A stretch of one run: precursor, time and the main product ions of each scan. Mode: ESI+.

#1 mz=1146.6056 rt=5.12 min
[115.083]=0.18 [169.135]=0.22 [183.148]=0.60 [198.123]=0.18 [211.144]=0.32 [226.119]=1.00 [227.118]=0.20 [318.141]=0.17 [324.223]=0.19 [436.257]=0.24

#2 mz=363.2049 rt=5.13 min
[183.067]=0.05 [201.080]=0.09 [219.089]=0.26 [220.093]=0.03 [237.101]=1.00 [238.104]=0.10 [255.111]=0.11 [363.204]=0.04

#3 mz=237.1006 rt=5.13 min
[84.961]=0.02 [130.998]=0.02 [183.068]=0.11 [184.073]=0.03 [185.072]=0.02 [201.083]=0.10 [219.094]=0.11 [219.131]=0.02 [220.095]=0.02 [237.100]=1.00

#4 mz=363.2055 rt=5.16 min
[183.069]=0.07 [201.081]=0.11 [219.089]=0.24 [237.101]=1.00 [238.104]=0.12 [255.112]=0.09

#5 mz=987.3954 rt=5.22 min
[183.148]=0.39 [198.125]=0.22 [211.143]=0.42 [226.118]=1.00 [323.174]=0.25 [327.168]=0.24 [354.178]=0.30 [436.251]=0.21 [624.367]=0.24 [640.376]=0.25

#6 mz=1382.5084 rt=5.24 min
[169.098]=0.46 [183.150]=0.39 [226.117]=0.63 [268.164]=0.57 [367.236]=0.54 [578.296]=0.67 [1167.601]=0.39 [1284.689]=0.35 [1363.726]=1.00 [1364.741]=0.65

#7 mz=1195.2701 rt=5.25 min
[183.149]=0.41 [211.145]=0.43 [226.119]=1.00 [268.128]=0.68 [286.139]=0.53 [327.163]=0.32 [381.214]=0.54 [399.221]=0.39 [436.254]=0.42 [511.287]=0.28

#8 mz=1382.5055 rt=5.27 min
[226.118]=0.57 [268.165]=0.65 [367.233]=0.52 [410.243]=0.62 [480.321]=0.41 [578.297]=0.55 [1167.601]=0.40 [1284.699]=0.48 [1363.727]=1.00 [1364.728]=0.64

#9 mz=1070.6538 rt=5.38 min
[183.151]=0.45 [211.143]=0.35 [226.119]=1.00 [226.154]=0.23 [323.168]=0.65 [410.241]=0.25 [436.249]=0.55 [511.284]=0.36 [598.297]=0.24 [946.530]=0.32

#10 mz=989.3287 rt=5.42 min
[110.072]=0.29 [183.150]=0.43 [211.146]=0.64 [217.134]=0.25 [226.118]=1.00 [243.145]=0.25 [323.170]=0.24 [511.292]=0.23 [624.371]=0.26 [640.378]=0.28

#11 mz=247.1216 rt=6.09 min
[146.072]=0.07 [150.120]=0.09 [201.049]=0.07 [211.100]=0.49 [212.105]=0.08 [229.115]=0.35 [230.115]=0.08 [231.092]=0.12 [232.114]=0.07 [247.122]=1.00

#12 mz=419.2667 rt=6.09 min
[211.100]=0.11 [229.112]=0.19 [247.121]=0.63 [248.125]=0.06 [265.132]=1.00 [266.136]=0.09 [283.143]=0.10 [419.267]=0.04

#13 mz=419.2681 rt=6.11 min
[211.101]=0.10 [229.111]=0.19 [247.122]=0.56 [248.126]=0.06 [265.132]=1.00 [266.136]=0.14 [283.144]=0.11 [419.269]=0.04

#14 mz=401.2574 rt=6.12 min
[211.101]=0.12 [229.111]=0.16 [247.122]=0.55 [249.156]=0.07 [265.132]=1.00 [266.135]=0.08 [267.138]=0.03 [283.140]=0.08

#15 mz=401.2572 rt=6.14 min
[211.101]=0.14 [229.114]=0.13 [230.112]=0.04 [247.122]=0.73 [248.130]=0.04 [249.155]=0.07 [265.133]=1.00 [266.136]=0.11 [283.143]=0.14 [327.181]=0.03

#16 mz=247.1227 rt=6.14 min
[111.049]=0.06 [128.981]=0.06 [211.101]=0.26 [212.109]=0.06 [213.083]=0.06 [219.072]=0.08 [229.110]=0.38 [230.115]=0.13 [231.098]=0.07 [247.123]=1.00

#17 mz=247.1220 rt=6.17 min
[88.075]=0.16 [159.037]=0.16 [162.999]=0.14 [187.065]=0.12 [211.104]=0.68 [212.121]=0.15 [227.090]=0.15 [229.119]=0.29 [234.884]=0.11 [247.121]=1.00

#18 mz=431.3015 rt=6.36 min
[112.028]=0.52 [131.003]=0.22 [167.023]=0.44 [203.110]=0.31 [223.049]=1.00 [257.141]=0.15 [275.151]=0.54 [293.162]=0.24 [331.178]=0.23 [349.191]=0.32

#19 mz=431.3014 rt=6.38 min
[112.029]=0.33 [149.013]=0.21 [167.023]=0.43 [185.030]=0.11 [203.111]=0.43 [223.049]=1.00 [275.153]=0.53 [293.163]=0.20 [331.179]=0.37 [349.192]=0.36

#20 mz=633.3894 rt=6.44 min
[257.142]=0.22 [275.153]=1.00 [276.159]=0.13 [293.162]=0.38 [313.170]=0.20 [331.180]=0.28 [349.193]=0.12 [359.172]=0.35 [377.185]=0.19 [513.344]=0.14

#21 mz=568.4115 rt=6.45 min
[112.028]=0.07 [203.111]=0.22 [223.050]=0.11 [275.153]=0.04 [294.195]=0.26 [294.697]=0.11 [297.204]=1.00 [298.208]=0.05 [331.176]=0.08 [349.188]=0.11

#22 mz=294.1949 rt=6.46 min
[131.002]=0.46 [134.993]=0.11 [149.012]=0.38 [167.023]=0.42 [201.185]=0.08 [223.050]=0.22 [239.132]=0.39 [257.141]=0.39 [275.152]=1.00 [276.157]=0.18

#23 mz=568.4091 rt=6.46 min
[203.111]=0.12 [223.050]=0.07 [275.154]=0.04 [293.207]=0.03 [294.195]=0.17 [294.695]=0.03 [297.203]=1.00 [298.207]=0.04 [331.180]=0.07 [349.191]=0.07

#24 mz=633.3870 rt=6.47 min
[239.132]=0.17 [257.141]=0.25 [275.155]=1.00 [276.157]=0.18 [293.164]=0.54 [294.174]=0.12 [313.173]=0.13 [331.179]=0.47 [359.172]=0.40 [377.187]=0.23

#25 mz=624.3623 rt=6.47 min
[257.145]=0.04 [275.154]=0.20 [293.165]=0.08 [331.178]=0.09 [455.979]=0.03 [477.987]=0.06 [513.346]=0.03 [540.006]=0.15 [558.013]=0.05 [622.028]=1.00

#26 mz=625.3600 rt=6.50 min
[275.153]=0.14 [293.163]=0.05 [313.166]=0.04 [331.178]=0.05 [393.972]=0.07 [455.990]=0.05 [477.992]=0.06 [540.002]=0.09 [622.029]=1.00 [623.032]=0.31

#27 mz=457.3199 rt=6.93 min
[239.131]=0.12 [257.142]=0.22 [275.153]=1.00 [276.156]=0.11 [277.188]=0.04 [293.164]=0.44 [294.166]=0.07 [311.172]=0.04

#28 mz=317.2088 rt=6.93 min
[174.991]=0.06 [239.134]=0.23 [257.143]=0.34 [258.147]=0.03 [275.153]=1.00 [276.156]=0.12 [293.164]=0.43 [294.167]=0.08 [311.176]=0.08

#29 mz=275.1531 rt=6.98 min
[149.027]=0.02 [151.026]=0.03 [191.130]=0.02 [205.074]=0.02 [239.134]=0.21 [240.137]=0.04 [241.163]=0.04 [257.143]=0.20 [258.145]=0.03 [275.154]=1.00

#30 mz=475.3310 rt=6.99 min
[239.130]=0.14 [257.143]=0.21 [275.152]=1.00 [276.156]=0.15 [293.164]=0.38 [294.169]=0.05 [311.177]=0.05

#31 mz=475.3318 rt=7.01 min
[239.131]=0.15 [257.143]=0.20 [275.153]=1.00 [276.155]=0.11 [293.163]=0.42 [294.171]=0.04 [311.172]=0.07

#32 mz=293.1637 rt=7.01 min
[239.134]=0.24 [257.143]=0.32 [275.152]=1.00 [276.157]=0.15 [293.163]=0.43

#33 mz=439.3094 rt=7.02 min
[239.132]=0.10 [257.142]=0.31 [275.152]=1.00 [276.157]=0.10 [293.166]=0.47 [294.168]=0.08 [311.173]=0.07

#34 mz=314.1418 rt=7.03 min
[239.133]=0.20 [253.102]=0.07 [257.143]=0.21 [271.100]=0.07 [275.153]=1.00 [276.157]=0.09 [277.184]=0.06 [291.128]=0.11 [293.165]=0.33 [309.140]=0.09

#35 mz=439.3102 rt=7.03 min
[239.132]=0.12 [257.143]=0.23 [275.153]=1.00 [276.155]=0.11 [293.164]=0.26

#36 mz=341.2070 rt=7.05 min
[150.952]=0.12 [174.990]=0.20 [176.988]=0.11 [239.130]=0.23 [257.144]=0.37 [275.154]=1.00 [276.159]=0.19 [293.161]=0.89 [294.171]=0.11 [341.209]=0.64

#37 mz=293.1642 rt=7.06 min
[239.134]=0.10 [257.143]=0.19 [258.144]=0.04 [275.152]=1.00 [276.154]=0.19 [293.164]=0.37

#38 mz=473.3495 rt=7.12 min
[112.028]=0.73 [149.013]=0.24 [167.023]=0.36 [217.129]=0.70 [223.050]=1.00 [285.173]=0.30 [303.186]=0.55 [322.227]=0.32 [359.213]=0.48 [377.221]=0.39

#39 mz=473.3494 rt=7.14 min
[112.028]=0.46 [131.002]=0.18 [167.023]=0.37 [217.128]=0.38 [223.050]=1.00 [267.167]=0.17 [285.175]=0.16 [303.184]=0.51 [359.209]=0.28 [377.222]=0.24

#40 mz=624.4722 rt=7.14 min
[112.028]=0.16 [217.127]=0.51 [223.049]=0.17 [322.226]=0.51 [322.728]=0.18 [325.235]=1.00 [326.239]=0.07 [359.211]=0.09 [377.220]=0.09 [622.029]=0.45

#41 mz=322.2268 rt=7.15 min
[112.027]=0.16 [131.003]=0.21 [149.013]=0.43 [167.023]=0.70 [223.048]=0.46 [267.161]=0.29 [285.171]=0.32 [285.240]=0.16 [303.184]=1.00 [304.191]=0.18

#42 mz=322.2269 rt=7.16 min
[112.027]=0.26 [131.001]=0.31 [149.013]=0.34 [167.025]=0.26 [223.049]=0.34 [267.161]=0.24 [283.156]=0.19 [285.176]=0.23 [303.184]=1.00 [304.181]=0.22

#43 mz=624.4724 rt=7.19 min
[112.028]=0.05 [217.128]=0.22 [223.049]=0.10 [322.227]=0.34 [322.728]=0.12 [325.236]=1.00 [326.239]=0.07 [359.211]=0.08 [540.006]=0.05 [622.030]=0.42

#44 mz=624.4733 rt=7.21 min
[217.127]=0.30 [223.050]=0.11 [303.185]=0.07 [322.226]=0.45 [322.728]=0.16 [325.235]=1.00 [326.240]=0.06 [359.212]=0.09 [377.221]=0.08 [622.028]=0.29

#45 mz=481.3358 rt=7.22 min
[164.984]=0.22 [211.209]=0.18 [239.023]=0.16 [285.243]=0.27 [319.155]=0.40 [337.168]=0.18 [341.305]=0.17 [375.184]=1.00 [377.184]=0.17 [379.180]=0.17

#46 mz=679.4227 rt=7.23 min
[285.177]=0.24 [303.184]=1.00 [304.184]=0.14 [321.195]=0.21 [341.204]=0.24 [359.211]=0.43 [375.252]=0.81 [376.253]=0.14 [551.400]=0.12 [569.415]=0.24

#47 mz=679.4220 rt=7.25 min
[184.074]=0.13 [285.172]=0.17 [303.185]=1.00 [304.188]=0.13 [321.194]=0.17 [341.200]=0.15 [359.209]=0.26 [375.250]=0.49 [377.222]=0.12 [569.408]=0.23

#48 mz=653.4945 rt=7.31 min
[230.137]=0.04 [325.236]=1.00 [326.237]=0.19 [335.231]=0.03 [335.734]=0.04 [351.252]=0.87 [352.255]=0.12 [359.214]=0.03

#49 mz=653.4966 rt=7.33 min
[217.125]=0.03 [325.236]=1.00 [326.239]=0.17 [335.234]=0.05 [348.239]=0.04 [351.251]=0.73 [352.255]=0.19

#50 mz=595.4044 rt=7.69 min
[301.202]=0.04 [317.180]=0.73 [318.182]=0.16 [335.190]=1.00 [336.193]=0.18

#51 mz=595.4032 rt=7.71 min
[317.180]=0.69 [318.183]=0.19 [335.190]=1.00 [336.192]=0.17

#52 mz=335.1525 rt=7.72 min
[131.000]=0.28 [140.985]=0.43 [167.000]=0.29 [170.995]=0.24 [174.990]=0.46 [185.017]=0.22 [189.009]=0.39 [203.025]=0.26 [317.181]=1.00 [333.150]=0.38

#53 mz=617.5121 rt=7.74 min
[301.204]=0.08 [317.180]=0.13 [335.190]=0.14 [337.207]=0.14 [341.180]=0.51 [342.185]=0.11 [359.196]=0.09 [477.990]=0.09 [540.011]=0.18 [617.513]=1.00

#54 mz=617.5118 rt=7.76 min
[184.077]=0.07 [267.942]=0.07 [313.280]=0.08 [317.179]=0.08 [335.191]=0.10 [337.198]=0.07 [339.283]=0.09 [341.180]=0.46 [540.000]=0.10 [617.512]=1.00

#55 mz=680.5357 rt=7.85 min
[112.028]=0.06 [223.049]=0.05 [231.143]=0.17 [350.258]=0.23 [350.759]=0.10 [353.267]=1.00 [354.271]=0.07 [387.242]=0.03

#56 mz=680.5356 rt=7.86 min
[112.028]=0.05 [223.050]=0.05 [231.143]=0.17 [350.258]=0.21 [350.760]=0.11 [353.267]=1.00 [354.270]=0.09 [387.244]=0.03

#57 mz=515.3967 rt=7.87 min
[112.029]=0.50 [121.035]=0.21 [167.022]=0.28 [223.050]=0.85 [231.144]=1.00 [331.215]=0.63 [350.258]=0.52 [350.763]=0.19 [387.241]=0.38 [405.258]=0.22

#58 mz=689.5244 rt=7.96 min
[184.072]=0.67 [239.238]=1.00 [241.021]=0.92 [313.275]=0.98 [355.277]=0.40 [359.243]=0.42 [403.217]=0.60 [405.215]=0.83 [461.248]=0.45 [479.253]=0.64

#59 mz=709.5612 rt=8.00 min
[184.076]=0.06 [353.267]=1.00 [354.270]=0.18 [379.283]=0.99 [380.287]=0.20

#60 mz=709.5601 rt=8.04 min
[184.076]=0.04 [353.268]=1.00 [354.270]=0.21 [379.283]=0.98 [380.286]=0.20

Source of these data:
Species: Homo sapiens
Acquired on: maXis
Method: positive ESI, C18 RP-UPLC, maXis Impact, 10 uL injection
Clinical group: healthy
Extract: methanol-water (4:1)
Material: breast milk
Accession: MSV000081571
